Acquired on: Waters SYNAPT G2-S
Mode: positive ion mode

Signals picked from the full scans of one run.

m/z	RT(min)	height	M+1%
229.103	12.44	3.5e2	-
163.086	12.44	2.8e2	-
172.152	12.44	2.7e2	-
353.098	12.44	2.6e2	-
470.800	12.44	2.4e2	-
230.146	12.50	5.2e2	-
166.108	12.50	4.4e2	-
194.129	12.50	4.1e2	-
637.241	12.50	3.3e2	-
285.128	12.50	3.2e2	-
127.086	12.50	3.1e2	-
454.830	12.50	2.7e2	-
479.845	12.50	2.2e2	-
355.289	12.58	3.6e2	-
174.082	12.58	3.6e2	-
201.109	12.58	3.4e2	-
740.749	12.58	3.4e2	-
337.234	12.58	3.1e2	-
684.787	12.58	3.1e2	-
448.883	12.58	2.7e2	-
259.093	12.58	2.5e2	-
216.149	12.58	2.4e2	-
488.266	12.58	2.4e2	-
221.074	12.58	2.4e2	-
176.118	12.63	7.6e2	-
331.207	12.63	7.4e2	-
190.132	12.63	4.4e2	-
189.138	12.63	2.9e2	-
256.263	12.63	2.7e2	-
283.174	12.63	2.4e2	-
817.672	12.63	2.3e2	-
217.144	12.63	2.3e2	-
402.816	12.63	2.2e2	-
595.233	12.63	2.1e2	-
179.063	12.69	1.5e3	-
271.150	12.69	9.0e2	-
158.097	12.69	8.7e2	-
153.113	12.69	4.6e2	-
610.186	12.69	4.2e2	-
161.107	12.69	3.5e2	-
